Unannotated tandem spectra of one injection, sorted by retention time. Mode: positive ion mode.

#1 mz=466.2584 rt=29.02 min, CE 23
50.0090[44.65] 77.8981[46.24] 186.7770[54.20] 228.9707[100.00] 439.9230[51.17]

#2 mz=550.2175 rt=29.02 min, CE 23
171.0250[77.73] 175.8556[79.74] 183.9392[100.00] 281.7824[83.74] 375.0145[83.89] 377.2793[84.72]

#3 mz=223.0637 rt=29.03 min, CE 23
56.6931[16.09] 60.2290[16.74] 64.8492[15.56] 77.8457[15.54] 83.8234[16.93] 88.8402[15.36] 91.9271[14.14] 158.6388[17.37] 223.0632[100.00]

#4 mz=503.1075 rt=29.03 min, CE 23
60.8890[22.62] 68.9618[21.28] 69.8927[23.58] 132.9245[21.57] 149.0452[21.01] 202.0656[32.54] 281.0518[37.33] 299.0616[100.00] 415.0369[65.67]

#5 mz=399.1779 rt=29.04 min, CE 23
115.1293[2.34] 140.9316[2.60] 228.9567[2.82] 228.9701[3.07] 363.2737[2.32] 399.1775[100.00]

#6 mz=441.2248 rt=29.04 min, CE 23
88.9783[3.60] 92.9655[3.35] 171.0969[3.72] 228.9612[6.30] 441.2245[100.00]

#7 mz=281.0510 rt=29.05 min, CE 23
202.0780[100.00] 238.1963[19.73] 281.0509[35.69]

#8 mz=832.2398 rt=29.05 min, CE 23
87.0885[7.54] 107.9105[7.40] 155.0179[8.56] 202.0782[29.17] 212.2019[7.63] 221.0840[9.22] 239.0946[17.79] 252.3097[5.99] 264.8962[6.68] 281.0506[10.06] 299.0622[20.37] 342.0081[7.10] 355.0701[100.00] 355.2091[7.33] 361.2534[6.63] 391.2166[6.88] 415.0370[12.27] 429.0902[7.44] 503.1114[8.88] 524.9423[6.48] 621.2756[8.15] 650.0807[6.48] 720.4613[7.47] 733.1561[7.08] 789.9451[6.32]

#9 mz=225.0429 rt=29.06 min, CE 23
57.8968[26.56] 74.0922[20.72] 79.8822[21.62] 95.1148[19.42] 122.9601[18.89] 202.0783[91.71] 203.0822[31.22] 213.9687[19.34] 220.7841[22.05] 221.8208[24.38] 225.0426[100.00]

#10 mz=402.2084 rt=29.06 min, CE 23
81.0115[15.54] 156.8734[16.11] 202.0780[60.01] 228.9556[37.67] 228.9707[100.00] 249.9917[17.63] 289.7692[16.71] 328.8658[19.14]

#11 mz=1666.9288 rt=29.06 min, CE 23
177.2350[21.68] 202.0773[100.00] 240.9517[22.85] 250.9414[19.47] 368.4870[18.37] 407.7263[18.55] 506.7286[19.79] 567.9470[22.24] 583.9749[21.66] 844.0368[19.59] 958.6707[20.20] 1010.6011[22.94] 1284.4867[22.45] 1387.5558[18.82]

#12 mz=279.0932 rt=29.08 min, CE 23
62.9911[3.90] 202.0780[24.55] 257.8087[4.84] 279.0934[100.00]

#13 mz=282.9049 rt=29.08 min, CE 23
202.0778[100.00] 228.9650[28.81] 266.2804[13.43]

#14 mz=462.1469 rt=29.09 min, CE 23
61.9841[13.13] 94.9386[14.11] 202.0778[90.72] 228.9621[100.00] 443.9145[16.46]

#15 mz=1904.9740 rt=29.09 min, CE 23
154.5616[25.29] 195.4422[24.83] 202.0784[100.00] 221.5133[27.91] 228.9653[31.49] 260.4088[29.35] 267.3931[23.55] 283.2279[23.58] 296.8127[26.39] 343.7812[25.85] 408.0691[31.03] 716.5874[24.82] 931.8712[26.22] 939.5732[26.73]

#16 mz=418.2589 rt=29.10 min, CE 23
85.1936[40.23] 89.7824[49.68] 92.6476[40.50] 115.5748[43.82] 202.0655[91.11] 226.3320[45.65] 228.9657[100.00] 230.6405[48.12] 233.5030[48.24]

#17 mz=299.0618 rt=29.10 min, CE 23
81.0207[84.38] 126.0782[85.93] 155.9559[84.59] 218.8681[93.72] 228.9613[100.00] 236.1200[85.76]

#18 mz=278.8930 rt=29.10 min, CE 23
62.9959[84.23] 84.1200[91.83] 91.9355[82.60] 96.8702[90.20] 109.9878[84.36] 135.0755[84.74] 223.1697[100.00]

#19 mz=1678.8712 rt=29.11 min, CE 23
233.0587[78.76] 283.8473[100.00] 296.5857[86.72] 338.5211[94.68] 356.2924[87.60] 365.1902[86.08] 386.4219[80.96] 601.2604[85.35] 1297.9357[86.04] 1354.3419[89.45]

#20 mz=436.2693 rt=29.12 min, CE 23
54.9939[74.61] 176.9612[76.12] 228.9684[100.00] 318.7795[80.52] 381.3500[68.75] 407.0444[78.47]

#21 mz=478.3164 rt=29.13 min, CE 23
74.0056[34.42] 178.1811[41.26] 228.9610[100.00] 241.1965[38.33] 388.9106[43.65]

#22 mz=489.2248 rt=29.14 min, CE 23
54.0823[4.89] 75.0121[5.54] 240.9581[5.26] 328.9437[5.45] 403.9591[5.62] 418.9965[5.17] 438.0018[5.27] 489.2250[100.00]

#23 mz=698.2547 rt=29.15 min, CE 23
117.8494[57.96] 134.3127[51.56] 162.6973[50.98] 228.9691[100.00] 617.2542[62.01]

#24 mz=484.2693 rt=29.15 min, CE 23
147.9238[38.01] 202.0658[77.49] 219.8910[34.62] 228.9625[84.47] 484.2743[100.00]

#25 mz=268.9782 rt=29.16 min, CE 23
55.0761[70.56] 68.9446[73.34] 146.1819[100.00] 154.8902[79.59] 179.2229[63.92] 184.2261[81.59] 228.9704[86.57] 231.1071[82.52] 263.3194[76.07] 268.9775[89.75]

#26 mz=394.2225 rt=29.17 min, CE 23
72.9618[97.13] 82.1078[88.13] 88.9783[100.00] 107.0356[74.15] 189.0162[86.73] 294.0470[66.32] 354.0629[86.43]

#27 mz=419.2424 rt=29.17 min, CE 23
98.0080[46.56] 118.0551[50.29] 218.2477[53.08] 228.9611[100.00]

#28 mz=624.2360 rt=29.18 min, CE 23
95.9297[97.46] 210.8282[98.34] 484.4395[94.38] 501.6052[91.75] 545.8864[100.00] 584.5453[97.46]

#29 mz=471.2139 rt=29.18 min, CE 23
98.8962[17.20] 110.8692[17.58] 136.9621[16.42] 202.0890[33.23] 228.9674[18.42] 279.3136[18.53] 394.4113[19.04] 394.7095[17.61] 409.1578[15.78] 412.9806[16.67] 471.2132[100.00]

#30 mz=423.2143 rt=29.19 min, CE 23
162.0343[5.44] 164.1943[6.31] 175.0984[7.03] 202.0889[11.82] 228.9692[6.80] 423.2141[100.00]

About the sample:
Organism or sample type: Homo sapiens
Mass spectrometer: Thermo Orbitrap Exploris 240
Study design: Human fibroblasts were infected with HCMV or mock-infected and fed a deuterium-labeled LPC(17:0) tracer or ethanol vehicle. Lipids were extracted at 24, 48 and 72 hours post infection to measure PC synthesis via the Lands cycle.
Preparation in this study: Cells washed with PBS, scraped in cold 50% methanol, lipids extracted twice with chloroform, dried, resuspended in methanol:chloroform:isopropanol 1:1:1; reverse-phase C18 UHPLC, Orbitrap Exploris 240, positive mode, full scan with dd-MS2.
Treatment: mock infection
Strain: HFF-hTERT fibroblasts
Time: 24 hours post infection
Material: cultured fibroblast cells
Data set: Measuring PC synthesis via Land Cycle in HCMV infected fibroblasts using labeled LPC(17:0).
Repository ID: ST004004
